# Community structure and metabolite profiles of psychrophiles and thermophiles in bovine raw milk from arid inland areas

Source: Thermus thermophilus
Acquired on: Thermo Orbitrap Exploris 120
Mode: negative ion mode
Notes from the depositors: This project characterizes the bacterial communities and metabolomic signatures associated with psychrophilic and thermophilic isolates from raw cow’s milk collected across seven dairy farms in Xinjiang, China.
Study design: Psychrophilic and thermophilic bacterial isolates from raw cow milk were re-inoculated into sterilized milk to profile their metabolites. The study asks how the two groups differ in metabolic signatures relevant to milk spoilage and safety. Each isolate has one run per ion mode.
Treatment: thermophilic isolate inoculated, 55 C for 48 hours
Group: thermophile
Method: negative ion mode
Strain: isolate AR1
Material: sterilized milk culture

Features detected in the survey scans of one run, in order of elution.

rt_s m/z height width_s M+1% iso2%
416 629.5192 1.1e5 3 - -
416 207.0514 9.0e4 3 - -
416 662.1455 1.4e5 3 - -
416 395.2601 1.3e5 2 - -
416 313.2753 1.3e5 4 - -
416 577.1847 9.5e4 3 - -
416 734.5066 9.2e4 4 - -
416 701.3452 9.1e4 1 - -
417 325.2178 1.2e5 3 - -
417 736.4846 1.0e5 4 - -
417 943.5696 9.7e4 3 - -
417 777.3622 7.9e4 3 - -
417 702.5130 1.5e5 18 - -
417 311.2598 1.3e5 5 - -
417 410.2473 1.1e5 2 - -
417 914.7189 1.0e5 7 - -
417 876.5040 1.0e5 2 - -
417 704.5302 9.8e4 2 - -
417 563.2236 7.6e4 3 - -
417 745.6392 1.5e5 18 - -
417 773.0984 1.2e5 5 - -
417 603.4263 1.2e5 3 - -
417 775.5466 1.1e5 3 - -
417 712.9896 1.1e5 4 - -
417 911.6997 1.1e5 12 - -
417 722.5075 1.1e5 8 - -
417 827.1620 1.0e5 3 - -
417 725.9962 9.5e4 3 - -
417 715.6294 9.5e4 2 - -
417 887.5652 9.0e4 2 - -
417 583.1209 1.4e5 2 - -
417 483.3286 9.9e4 2 - -
418 700.1698 1.6e5 16 108 -
418 565.3613 1.5e5 15 - -
418 295.2284 1.2e5 2 - -
418 761.5344 1.3e5 14 - -
418 713.6144 1.1e5 7 - -
418 132.9237 8.7e4 3 - -
418 475.3438 1.7e5 5 - -
418 424.4248 1.5e5 43 - -
418 711.4793 1.5e5 6 - -
418 701.1680 1.2e5 4 - -
419 579.1442 1.4e5 36 - -
419 134.8655 1.3e5 3 - -
419 735.5223 1.1e5 2 - -
419 377.2330 8.7e4 2 - -
419 651.4970 1.5e5 15 - -
419 847.6550 1.4e5 2 - -
419 707.4915 1.3e5 5 - -
419 957.7388 1.2e5 16 - -
419 669.0862 1.2e5 3 - -
419 575.1101 1.1e5 7 - -
419 293.1590 1.6e5 2 - -
419 514.2703 1.4e5 4 - -
419 862.5544 1.1e5 2 - -
419 529.1813 1.0e5 2 - -
419 719.3551 9.9e4 6 - -
419 649.0904 1.2e5 11 - -
419 917.1971 1.2e5 1 - -
419 705.5038 1.1e5 8 - -
419 960.7447 9.0e4 3 - -
419 638.5380 8.8e4 3 - -
419 763.1484 8.1e4 5 - -
420 648.0936 1.3e5 5 - -
420 207.0514 1.3e5 4 - -
420 585.2990 1.2e5 17 - -
420 684.6161 1.0e5 4 - -
420 740.5236 1.0e5 4 - -
420 674.3980 1.0e5 11 - -
420 298.2474 9.8e4 2 - -
420 955.1867 8.6e4 2 - -
420 886.5544 1.6e5 29 - -
420 874.5808 1.5e5 21 - -
420 641.2005 1.4e5 17 - -
420 686.4263 1.3e5 5 - -
420 464.1277 1.1e5 4 - -
420 470.2146 1.1e5 5 - -
420 508.1050 1.1e5 3 - -
420 765.4705 1.0e5 2 - -
420 473.1713 9.4e4 3 - -
420 239.0674 8.7e4 5 - -
420 986.7592 1.2e5 2 - -
420 533.1392 1.2e5 2 - -
420 835.6210 1.1e5 5 - -
420 588.3285 1.0e5 9 - -
421 749.5322 1.4e5 27 - -
421 622.1924 1.1e5 4 - -
421 896.6839 9.9e4 3 - -
421 649.3158 1.7e5 37 - -
421 497.0752 1.5e5 5 - -
421 587.2582 1.3e5 23 - -
421 763.5781 1.2e5 9 - -
421 565.3612 1.2e5 3 - -
421 640.2846 1.0e5 3 - -
421 671.0838 9.6e4 3 - -
421 483.2798 9.2e4 4 - -
421 796.5982 9.0e4 2 - -
421 699.6347 8.7e4 3 - -
421 656.1617 8.5e4 2 - -
421 873.7070 1.7e5 9 - -
421 690.3730 1.3e5 2 - -
421 508.3508 1.2e5 4 - -
421 687.5977 1.1e5 4 - -
421 894.3003 9.3e4 2 - -
421 269.2126 8.0e4 1 - -
421 859.7290 1.3e5 10 - -
422 419.3209 1.2e5 1 - -
422 606.4104 1.1e5 3 - -
422 698.4844 1.2e5 2 - -
422 917.1968 9.8e4 2 - -
422 764.5802 9.0e4 3 - -
422 137.8921 8.9e4 4 - -
422 603.5033 9.0e4 3 - -
423 632.1719 1.1e5 4 - -
423 256.2368 8.0e4 3 - -
423 483.3288 1.3e5 6 - -
423 423.2766 1.3e5 1 - -
423 116.9361 1.2e5 4 - -
423 784.5433 1.1e5 2 - -
423 777.3641 1.1e5 6 - -
423 682.5132 8.7e4 4 - -
423 611.1623 8.4e4 2 - -
424 519.2548 1.7e5 2 - -
424 213.9642 1.3e5 12 - -
424 707.4904 1.3e5 3 - -
424 701.1680 1.1e5 4 - -
424 708.6163 1.0e5 3 - -
424 957.5327 1.0e5 4 - -
424 754.3725 9.1e4 2 - -
424 411.3848 8.7e4 2 - -
424 589.4882 1.7e5 14 - -
424 600.4318 1.4e5 1 - -
424 423.2180 1.4e5 3 - -
424 527.3174 1.1e5 3 - -
424 234.8202 1.0e5 2 - -
424 657.1937 1.0e5 4 - -
424 761.5333 1.1e5 4 - -
424 620.2778 1.0e5 7 - -
424 736.4860 8.7e4 2 - -
425 662.1437 1.2e5 6 - -
425 643.3781 1.2e5 3 - -
425 709.3268 9.3e4 5 - -
425 688.5302 1.4e5 2 - -
425 474.3755 1.3e5 6 - -
425 397.2028 1.3e5 8 - -
425 745.6399 1.3e5 5 - -
425 769.5738 1.2e5 10 - -
425 897.5644 1.2e5 10 - -
425 715.5135 1.1e5 3 - -
425 669.0872 9.1e4 4 - -
426 703.5292 1.5e5 22 - -
426 563.2229 1.4e5 2 - -
426 575.3965 1.3e5 4 - -
426 544.2812 1.2e5 7 - -
426 699.6354 1.1e5 3 - -
426 735.5196 9.5e4 3 - -
426 955.1861 9.3e4 6 - -
426 740.5239 9.0e4 4 - -
426 865.5915 1.5e5 10 - -
426 393.1960 1.4e5 4 - -
426 826.5608 1.3e5 3 - -
426 654.6048 1.3e5 4 - -
426 676.5006 1.2e5 5 - -
426 847.6568 1.2e5 5 - -
426 957.7382 1.6e5 5 - -
426 565.3614 1.2e5 6 - -
426 533.1204 9.9e4 3 - -
426 827.1616 9.8e4 2 - -
426 817.5715 9.6e4 4 - -
426 944.5699 9.5e4 3 - -
427 664.3060 1.4e5 13 - -
427 930.6104 1.4e5 38 - -
427 719.3551 1.4e5 8 - -
427 702.5129 1.0e5 2 - -
427 455.2712 8.5e4 3 - -
427 462.0993 1.5e5 34 - -
427 458.8504 1.4e5 9 - -
427 641.2004 1.3e5 11 - -
428 793.2849 1.4e5 5 - -
428 677.5049 8.4e4 1 - -
428 745.3922 1.1e5 7 - -
428 860.6407 1.7e5 31 - -
428 573.4205 1.7e5 3 - -
428 356.1873 1.5e5 2 - -
428 718.4760 1.3e5 8 - -
428 112.9859 1.2e5 11 - -
428 577.1838 9.9e4 3 - -
428 713.6144 9.6e4 4 - -
428 377.2480 1.7e5 7 - -
428 700.1700 1.5e5 14 - -
428 627.5404 1.4e5 5 - -
428 653.0703 1.2e5 2 - -
428 406.3075 1.2e5 8 - -
428 789.1712 1.2e5 13 - -
428 339.2909 1.1e5 2 - -
428 327.1126 1.1e5 5 - -
428 686.4278 1.1e5 2 - -
428 938.5353 1.1e5 2 - -
428 296.2681 1.1e5 3 - -
428 930.7805 9.4e4 2 - -
428 161.9140 8.9e4 2 - -
429 827.1615 1.1e5 2 - -
429 704.4962 1.6e5 6 - -
429 957.7391 1.5e5 8 - -
429 284.2682 1.3e5 10 - -
429 472.2413 1.1e5 2 - -
429 311.1693 1.0e5 2 - -
429 722.2457 1.2e5 5 - -
429 808.6252 1.1e5 3 - -
430 732.4907 1.1e5 5 - -
430 701.1686 9.1e4 2 - -
430 817.5704 9.0e4 4 - -
430 563.4368 1.4e5 1 - -
430 707.2824 1.5e5 25 - -
430 137.8921 1.4e5 9 - -
430 795.5961 1.4e5 17 - -
430 187.0979 1.3e5 3 - -
430 708.6165 1.1e5 3 - -
430 792.2877 9.7e4 3 - -
430 719.5295 8.5e4 1 - -
430 239.2021 1.6e5 5 - -
431 563.2223 1.4e5 5 - -
431 327.2911 1.4e5 9 - -
431 646.4986 1.3e5 3 - -
431 160.9358 1.1e5 3 - -
431 775.5469 1.0e5 4 - -
431 885.6034 9.0e4 4 - -
431 701.4166 1.5e5 4 - -
431 759.5211 1.3e5 22 - -
431 597.3967 1.2e5 6 - -
431 960.7453 1.0e5 5 - -
431 620.2778 1.6e5 6 - -
431 865.5907 1.5e5 19 - -
431 883.7275 1.5e5 9 - -
431 664.3062 1.3e5 5 - -
431 716.1598 1.3e5 9 - -
431 743.6222 1.2e5 3 - -
431 654.6047 1.1e5 2 - -
431 699.6351 9.4e4 2 - -
431 349.2417 7.4e4 2 - -
432 470.2141 1.3e5 2 - -
432 876.5046 1.2e5 15 - -
432 493.0705 1.5e5 3 - -
432 447.2190 1.5e5 5 - -
432 125.9292 1.5e5 12 - -
432 497.0749 1.4e5 11 - -
432 557.3278 1.3e5 7 - -
432 986.7581 1.2e5 11 - -
432 575.1099 1.1e5 8 - -
432 134.8655 1.0e5 2 - -
432 938.5347 9.7e4 2 - -
432 648.4706 1.5e5 7 - -
432 943.5691 1.4e5 10 - -
432 700.4952 1.2e5 6 - -
432 832.6613 1.1e5 2 - -
432 771.3926 9.4e4 2 - -
433 311.2961 1.7e5 12 - -
433 733.3625 1.5e5 7 - -
433 622.1922 1.4e5 16 - -
433 705.5025 1.4e5 3 - -
433 766.5398 1.3e5 4 - -
433 483.2799 1.3e5 12 - -
433 662.2788 1.2e5 7 - -
433 213.9642 1.2e5 5 - -
433 713.6146 1.1e5 9 - -
433 616.5434 1.1e5 3 - -
433 657.1935 1.1e5 1 - -
433 487.8892 1.0e5 2 - -
433 397.2026 9.1e4 3 - -
433 783.5924 1.3e5 8 - -
433 895.2987 1.3e5 7 - -
433 724.9891 1.2e5 9 - -
433 370.2447 1.0e5 2 - -
433 769.5731 1.0e5 4 - -
433 508.3917 8.9e4 1 - -
433 265.1481 7.8e4 3 - -
433 387.2910 1.4e5 6 - -
433 658.3680 1.4e5 3 - -
433 472.2418 1.4e5 2 - -
433 697.2533 1.3e5 3 - -
433 846.1098 1.3e5 5 - -
433 640.2813 1.3e5 1 - -
433 699.9817 1.3e5 2 - -
433 714.3095 1.2e5 4 - -
433 547.4048 1.1e5 2 - -
433 643.3776 1.1e5 3 - -
433 160.9358 1.1e5 3 - -
433 785.5449 1.1e5 3 - -
433 903.5265 1.0e5 5 - -
433 100.9261 9.3e4 5 - -
434 763.5789 1.4e5 8 - -
434 861.6941 1.1e5 3 - -
434 464.1276 1.3e5 6 - -
434 399.2758 1.4e5 1 - -
434 388.3075 1.4e5 1 - -
434 775.5466 1.2e5 2 - -
434 761.5340 1.2e5 5 - -
434 707.4894 1.1e5 5 - -
434 423.2762 1.1e5 2 - -
434 314.7850 9.8e4 2 - -
435 531.4462 1.4e5 8 - -
435 579.0348 1.2e5 9 - -
435 777.3634 1.1e5 4 - -
435 745.6397 1.1e5 10 - -
435 698.3878 1.7e5 21 - -
435 339.2333 1.7e5 3 - -
435 411.3851 1.2e5 6 - -
435 285.0657 1.1e5 2 - -
435 745.3924 1.1e5 9 - -
435 585.3000 1.1e5 3 - -
435 132.9238 9.4e4 2 - -
435 529.2896 9.2e4 2 - -
435 779.3939 1.2e5 5 - -
435 100.9612 1.2e5 5 - -
435 327.1126 1.2e5 2 - -
435 444.3701 1.0e5 2 - -
435 447.0841 1.0e5 3 - -
436 171.1029 1.7e5 3 - -
436 563.2233 9.9e4 3 - -
436 470.2141 8.1e4 3 - -
436 462.0995 1.3e5 2 - -
437 485.3282 1.6e5 5 - -
437 787.5564 1.3e5 11 - -
437 817.5711 1.1e5 4 - -
437 763.4020 1.5e5 35 - -
437 928.6907 1.5e5 35 - -
437 986.7582 1.2e5 4 - -
437 587.2576 1.1e5 3 - -
437 576.1866 1.5e5 41 - -
437 704.4959 1.0e5 4 - -
437 688.5272 9.9e4 2 - -
438 961.6061 1.7e5 7 - -
438 874.7098 1.7e5 8 - -
438 898.7570 1.1e5 2 - -
438 658.3675 9.1e4 3 - -
438 742.6215 1.7e5 31 - -
438 662.5069 1.7e5 2 - -
438 701.3445 1.5e5 2 - -
438 701.5148 1.5e5 4 - -
438 684.5244 1.4e5 2 - -
438 725.1590 1.2e5 3 - -
438 750.5200 1.3e5 2 - -
438 955.7231 1.3e5 9 - -
438 930.7032 1.1e5 5 - -
438 827.1609 1.1e5 3 - -
438 707.2823 1.5e5 7 - -
438 915.6003 1.4e5 4 - -
438 265.2178 1.3e5 1 - -
438 806.5484 1.3e5 1 - -
438 405.0898 1.1e5 16 - -
438 891.1723 9.8e4 2 - -
438 966.2182 9.5e4 4 - -
439 482.3339 1.5e5 3 - -
439 710.1675 1.3e5 6 - -
439 724.5326 1.3e5 3 - -
439 437.2768 1.2e5 2 - -
439 689.4771 9.7e4 2 - -
439 710.5173 1.6e5 6 - -
439 700.4910 1.6e5 8 - -
439 395.3900 1.4e5 3 - -
439 544.2808 1.2e5 10 - -
439 511.0969 1.2e5 10 - -
439 115.9210 1.1e5 3 - -
440 623.2581 1.6e5 20 - -
440 713.4991 1.5e5 5 - -
440 294.8318 1.4e5 2 - -
440 889.7374 1.3e5 5 - -
440 699.6347 1.1e5 7 - -
440 696.6154 9.3e4 3 - -
440 614.3945 1.4e5 4 - -
440 889.4484 1.3e5 2 - -
440 958.5368 8.5e4 3 - -
440 368.9770 1.5e5 36 - -
440 445.2039 1.3e5 2 - -
440 685.6184 1.2e5 7 - -
440 903.5257 1.0e5 3 - -
440 437.4369 8.7e4 2 - -
441 758.3565 1.3e5 5 - -
441 754.3713 1.2e5 5 - -
441 764.5805 9.0e4 3 - -
441 723.3439 1.4e5 4 - -
441 112.9859 1.4e5 3 - -
441 117.9331 1.2e5 6 - -
441 648.4707 1.2e5 7 - -
441 774.1797 1.2e5 5 - -
441 520.1783 1.2e5 4 - -
441 693.1258 1.1e5 5 - -
441 705.4712 1.1e5 3 - -
441 957.7393 1.6e5 9 - -
441 605.4798 1.5e5 11 - -
441 743.6208 1.3e5 5 - -
441 719.3549 1.2e5 6 - -
441 949.4177 1.2e5 5 - -
441 727.5306 1.1e5 2 - -
441 341.3065 1.1e5 2 - -
441 777.3643 1.1e5 2 - -
442 314.7851 1.7e5 11 - -
442 331.2678 1.2e5 2 - -
442 768.5625 1.2e5 10 - -
442 677.4768 9.3e4 3 - -
